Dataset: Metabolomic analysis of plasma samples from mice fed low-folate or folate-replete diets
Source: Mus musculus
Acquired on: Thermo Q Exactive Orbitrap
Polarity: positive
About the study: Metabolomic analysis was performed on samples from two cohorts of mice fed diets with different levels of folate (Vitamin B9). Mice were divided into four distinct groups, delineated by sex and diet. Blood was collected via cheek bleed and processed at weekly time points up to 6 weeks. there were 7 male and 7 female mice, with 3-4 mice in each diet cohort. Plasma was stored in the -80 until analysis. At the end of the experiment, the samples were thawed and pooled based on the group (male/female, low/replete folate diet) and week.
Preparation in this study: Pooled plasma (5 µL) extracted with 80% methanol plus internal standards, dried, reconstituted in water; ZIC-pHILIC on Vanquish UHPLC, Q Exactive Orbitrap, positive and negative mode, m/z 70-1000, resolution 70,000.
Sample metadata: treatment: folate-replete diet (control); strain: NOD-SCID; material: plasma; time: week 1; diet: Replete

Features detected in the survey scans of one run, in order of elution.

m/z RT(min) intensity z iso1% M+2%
255.164 11.43 2.0e5 - - -
235.080 11.43 1.6e5 - - -
864.575 11.43 1.6e5 - - -
204.147 11.45 2.0e5 - - -
755.661 11.45 1.7e5 - - -
84.396 11.45 1.6e5 - - -
618.181 11.45 1.5e5 - - -
164.930 11.45 1.5e5 - - -
905.589 11.45 1.4e5 - - -
758.716 11.47 3.4e5 - - -
242.642 11.49 3.4e5 - - -
283.018 11.49 2.0e5 - - -
496.339 11.49 1.7e5 - - -
87.399 11.51 3.9e5 - - -
125.000 11.51 1.7e5 - - -
744.727 11.53 3.5e5 - - -
815.633 11.53 1.8e5 - - -
434.105 11.55 1.9e5 - - -
452.081 11.55 1.6e5 - - -
430.098 11.57 9.4e5 1 37 -
298.052 11.59 2.5e5 - - -
191.139 11.59 1.6e5 - - -
277.103 11.63 7.8e5 - - -
759.304 11.63 3.2e5 - - -
392.055 11.63 2.8e5 - - -
157.170 11.63 2.3e5 - - -
129.102 11.63 1.3e5 - - -
290.145 11.65 3.0e5 - - -
152.128 11.65 2.0e5 - - -
101.060 11.65 1.1e5 - - -
220.925 11.67 1.5e5 - - -
84.044 11.67 1.3e5 - - -
298.137 11.69 2.5e5 - - -
803.408 11.73 2.3e5 - - -
905.593 11.75 2.0e5 - - -
262.139 11.79 5.5e5 - - -
84.284 11.82 3.0e5 - - -
138.055 11.82 2.7e5 - - -
194.988 11.84 2.4e5 - - -
773.583 11.84 2.0e5 - - -
172.116 11.84 1.2e5 - - -
405.198 11.86 1.6e5 - - -
904.589 11.88 3.1e5 - - -
218.150 11.94 7.2e5 - - -
781.551 11.94 1.7e5 - - -
524.371 11.96 2.4e5 - - -
290.087 11.96 2.3e5 - - -
327.008 11.96 1.8e5 - - -
309.165 11.96 1.7e5 - - -
201.984 11.98 5.1e5 - - -
141.051 11.98 1.2e5 - - -
147.113 12.02 9.6e5 - - -
130.086 12.02 8.0e5 - - -
129.102 12.02 3.8e5 - - -
205.155 12.02 2.8e5 - - -
837.615 12.02 2.7e5 - - -
735.222 12.02 2.2e5 - - -
82.014 12.02 1.8e5 - - -
212.105 12.04 2.6e5 - - -
307.083 12.06 6.2e5 - - -
641.149 12.06 2.4e5 - - -
310.087 12.08 6.6e5 - - -
250.051 12.08 5.4e5 - - -
758.441 12.08 3.1e5 - - -
627.533 12.08 2.7e5 - - -
635.141 12.10 2.4e5 - - -
776.511 12.12 3.9e5 - - -
798.867 12.14 3.4e5 - - -
755.661 12.16 3.9e5 1 39 -
128.953 12.16 1.9e5 - - -
175.144 12.20 5.9e5 - - -
774.592 12.20 3.9e5 - - -
753.595 12.22 2.4e5 - - -
768.585 12.22 2.0e5 - - -
822.251 12.24 3.7e5 - - -
790.619 12.26 4.1e5 - - -
716.831 12.26 1.9e5 - - -
202.997 12.28 2.2e5 - - -
262.887 12.30 3.0e5 - - -
845.460 12.30 2.0e5 - - -
704.576 12.32 6.0e5 - - -
142.939 12.32 4.5e5 - - -
864.574 12.32 4.4e5 - - -
84.284 12.32 3.4e5 - - -
772.582 12.32 2.8e5 - - -
90.066 12.32 2.0e5 - - -
84.396 12.32 1.5e5 - - -
176.961 12.34 3.3e5 - - -
137.983 12.34 2.5e5 - - -
813.681 12.36 9.6e5 - - -
734.568 12.36 6.4e5 1 39 -
836.544 12.36 3.7e5 - - -
822.190 12.36 3.6e5 - - -
811.664 12.36 3.2e5 - - -
212.105 12.36 2.9e5 - - -
133.028 12.36 2.8e5 - - -
84.508 12.36 2.6e5 - - -
732.608 12.36 2.6e5 - - -
125.000 12.36 1.8e5 - - -
152.047 12.38 1.8e5 - - -
716.935 12.40 5.0e5 - - -
87.511 12.40 2.3e5 - - -
789.616 12.41 1.1e6 - - -
762.589 12.41 8.3e5 - - -
210.061 12.41 5.6e5 - - -
798.726 12.41 5.1e5 - - -
87.399 12.43 4.8e5 - - -
833.582 12.43 1.8e5 - - -
798.782 12.45 5.7e5 - - -
312.971 12.45 3.1e5 - - -
798.606 12.45 2.5e5 - - -
279.159 12.45 2.3e5 - - -
353.997 12.45 1.9e5 - - -
822.156 12.47 3.5e5 - - -
256.030 12.49 9.9e5 - - -
297.056 12.49 6.3e5 - - -
814.685 12.49 5.3e5 - - -
731.604 12.49 4.9e5 - - -
735.667 12.49 2.7e5 - - -
772.585 12.49 2.5e5 - - -
274.040 12.51 3.6e5 - - -
407.030 12.51 2.3e5 - - -
673.229 12.53 4.2e5 - - -
177.102 12.53 4.2e5 - - -
83.060 12.53 2.4e5 - - -
194.118 12.53 2.0e5 - - -
776.761 12.55 4.6e5 - - -
847.195 12.55 3.7e5 - - -
221.149 12.55 2.3e5 - - -
236.998 12.57 3.5e5 - - -
347.093 12.57 2.0e5 - - -
420.318 12.57 1.8e5 - - -
344.184 12.59 4.6e5 - - -
402.226 12.59 2.0e5 - - -
70.065 12.61 4.3e5 - - -
155.079 12.61 2.8e5 - - -
152.047 12.61 1.9e5 - - -
212.105 12.63 2.4e5 - - -
192.167 12.63 1.7e5 - - -
218.150 12.69 2.1e5 - - -
734.722 12.71 2.5e5 - - -
248.170 12.73 2.6e5 - - -
772.581 12.73 2.2e5 - - -
165.088 12.75 3.3e5 - - -
327.008 12.75 2.3e5 - - -
165.113 12.75 1.8e5 - - -
735.748 12.77 2.7e5 - - -
822.157 12.79 4.0e5 - - -
772.066 12.79 2.6e5 - - -
194.118 12.79 1.9e5 - - -
126.103 12.81 2.7e5 - - -
780.548 12.81 2.2e5 - - -
138.074 12.81 1.9e5 - - -
145.985 12.81 1.9e5 - - -
329.004 12.81 1.4e5 - - -
420.318 12.83 1.8e5 - - -
188.139 12.85 3.1e5 - - -
776.767 12.85 2.8e5 - - -
731.012 12.85 1.8e5 - - -
837.614 12.85 1.7e5 - - -
754.653 12.86 3.2e5 - - -
372.215 12.88 2.7e5 - - -
144.102 12.88 1.9e5 - - -
202.180 12.92 1.4e5 - - -
82.014 12.94 1.6e5 - - -
798.671 12.96 3.2e5 - - -
433.330 12.96 2.2e5 - - -
796.589 12.96 1.8e5 - - -
104.070 13.00 2.9e5 - - -
755.525 13.00 2.2e5 - - -
123.964 13.00 1.4e5 - - -
215.094 13.00 1.2e5 - - -
772.583 13.02 2.5e5 - - -
822.308 13.02 2.4e5 - - -
735.856 13.04 2.7e5 - - -
800.613 13.04 1.7e5 - - -
203.006 13.04 1.6e5 - - -
755.711 13.06 4.6e5 - - -
168.069 13.06 2.9e5 - - -
155.107 13.06 2.2e5 - - -
250.051 13.08 6.2e5 - - -
798.783 13.08 3.8e5 - - -
212.106 13.08 2.4e5 - - -
822.129 13.10 3.1e5 - - -
123.055 13.10 1.4e5 - - -
142.948 13.10 1.4e5 - - -
716.986 13.12 2.5e5 - - -
405.199 13.12 1.4e5 - - -
128.953 13.14 3.6e5 - - -
735.569 13.14 1.6e5 - - -
735.779 13.16 2.3e5 - - -
257.149 13.16 1.1e5 - - -
220.925 13.16 9.2e4 - - -
391.960 13.16 8.5e4 - - -
144.927 13.18 8.8e4 - - -
275.091 13.20 8.7e4 - - -
203.007 13.22 1.0e5 - - -
231.069 13.41 9.8e4 - - -
308.090 13.43 2.1e5 - - -
931.747 13.43 1.7e5 - - -
